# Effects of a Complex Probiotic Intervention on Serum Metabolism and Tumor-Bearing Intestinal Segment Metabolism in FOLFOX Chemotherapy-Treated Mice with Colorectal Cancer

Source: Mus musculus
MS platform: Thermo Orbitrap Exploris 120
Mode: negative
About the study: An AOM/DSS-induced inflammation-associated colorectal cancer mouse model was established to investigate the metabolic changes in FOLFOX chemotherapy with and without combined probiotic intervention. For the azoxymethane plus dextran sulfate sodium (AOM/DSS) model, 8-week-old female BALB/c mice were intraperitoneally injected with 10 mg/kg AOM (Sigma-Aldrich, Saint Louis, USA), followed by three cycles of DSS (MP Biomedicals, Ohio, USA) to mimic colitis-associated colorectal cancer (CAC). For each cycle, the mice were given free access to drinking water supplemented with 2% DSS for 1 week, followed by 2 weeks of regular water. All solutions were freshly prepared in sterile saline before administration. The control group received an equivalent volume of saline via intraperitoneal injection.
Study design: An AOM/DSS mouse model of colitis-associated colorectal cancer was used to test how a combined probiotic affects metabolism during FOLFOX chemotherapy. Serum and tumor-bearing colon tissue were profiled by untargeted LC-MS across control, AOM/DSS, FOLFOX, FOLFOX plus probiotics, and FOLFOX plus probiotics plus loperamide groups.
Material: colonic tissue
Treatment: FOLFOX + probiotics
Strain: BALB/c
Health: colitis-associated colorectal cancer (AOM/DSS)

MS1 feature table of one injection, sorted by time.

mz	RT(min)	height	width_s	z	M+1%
74.024	0.75	1.2e5	42	-	-
206.020	0.75	1.0e5	35	-	-
949.612	0.75	9.6e4	5	-	-
902.568	0.75	7.6e4	5	-	-
320.097	0.75	6.3e4	5	-	-
225.112	0.76	3.0e5	3	-	-
498.288	0.76	2.9e5	18	1	29
686.474	0.76	2.3e5	5	1	48
905.548	0.76	1.4e5	7	-	-
933.582	0.76	1.1e5	9	-	-
76.970	0.76	9.6e4	25	-	-
781.529	0.76	8.9e4	5	-	-
780.518	0.76	8.6e4	7	-	-
827.515	0.76	8.4e4	9	-	-
417.320	0.76	8.1e4	30	-	-
931.564	0.76	7.7e4	7	-	-
921.576	0.76	7.6e4	5	-	-
103.023	0.76	6.8e4	7	-	-
278.051	0.77	4.7e5	5	-	-
428.085	0.77	4.4e5	5	-	-
304.102	0.77	3.5e5	6	-	-
130.014	0.77	2.6e5	19	-	-
118.014	0.77	2.3e5	13	-	-
286.092	0.77	2.3e5	4	-	-
340.079	0.77	1.9e5	5	-	-
736.516	0.77	1.4e5	3	-	-
326.186	0.77	1.2e5	27	-	-
162.040	0.77	1.1e5	15	-	-
923.585	0.77	9.5e4	6	1	71
922.513	0.77	7.7e4	7	-	-
903.571	0.77	7.6e4	11	-	-
884.538	0.77	6.8e4	10	-	-
496.273	0.77	6.3e4	6	-	-
934.568	0.77	6.3e4	9	-	-
859.534	0.77	5.9e4	8	-	-
251.005	0.77	5.1e4	5	-	-
381.077	0.78	3.7e5	8	-	-
249.062	0.78	3.0e5	4	-	-
250.056	0.78	2.1e5	13	-	-
261.024	0.78	1.7e5	5	-	-
135.045	0.78	1.3e5	32	-	-
342.075	0.78	1.1e5	5	-	-
90.018	0.78	1.0e5	5	-	-
801.501	0.78	1.0e5	11	-	-
872.594	0.78	9.2e4	6	-	-
782.531	0.78	8.2e4	10	-	-
172.024	0.78	7.7e4	11	-	-
168.999	0.78	7.4e4	7	-	-
312.986	0.78	6.8e4	9	-	-
135.945	0.78	6.2e4	21	-	-
296.991	0.78	5.6e4	5	-	-
364.050	0.79	3.5e5	11	-	-
173.118	0.79	1.3e5	3	-	-
238.009	0.79	1.3e5	33	-	-
122.969	0.79	1.2e5	19	-	-
897.559	0.79	1.2e5	5	-	-
880.526	0.79	8.4e4	13	1	73
115.998	0.79	8.0e4	26	-	-
229.019	0.79	6.8e4	5	-	-
908.552	0.79	6.5e4	7	-	-
279.080	0.80	7.1e5	5	1	15
906.536	0.80	1.6e5	11	1	42
80.965	0.80	1.5e5	10	-	-
272.038	0.80	1.5e5	20	-	-
83.025	0.80	1.4e5	42	-	-
179.988	0.80	1.2e5	44	-	-
219.988	0.80	1.1e5	18	-	-
314.017	0.80	8.7e4	15	-	-
350.057	0.80	8.2e4	18	-	-
130.022	0.81	1.1e5	22	-	-
347.024	0.81	9.1e4	13	-	-
288.011	0.81	8.2e4	16	-	-
222.963	0.82	3.0e5	18	-	-
238.937	0.82	1.6e5	19	-	-
222.026	0.82	1.3e5	5	-	-
221.066	0.82	7.2e4	19	-	-
124.040	0.82	6.5e4	18	-	-
244.997	0.82	5.8e4	13	-	-
172.957	0.84	4.8e5	22	-	-
85.004	0.84	1.2e5	42	-	-
127.001	0.85	1.3e5	18	-	-
513.200	0.85	7.8e4	4	-	-
105.989	0.85	6.7e4	21	-	-
137.995	0.85	5.6e4	15	-	-
165.005	0.86	6.4e5	3	-	-
282.008	0.86	5.5e5	3	-	-
237.007	0.86	2.9e5	20	-	-
279.035	0.86	2.5e5	9	-	-
154.025	0.86	2.2e5	4	-	-
315.001	0.86	2.2e5	21	-	-
376.305	0.86	1.8e5	4	-	-
198.028	0.86	1.7e5	3	-	-
382.959	0.86	1.4e5	3	-	-
272.943	0.86	1.2e5	19	-	-
186.986	0.86	1.0e5	3	-	-
234.033	0.86	9.0e4	20	-	-
617.271	0.86	8.3e4	13	-	-
311.139	0.86	7.8e4	4	-	-
290.986	0.86	6.7e4	15	-	-
287.062	0.86	6.1e4	5	-	-
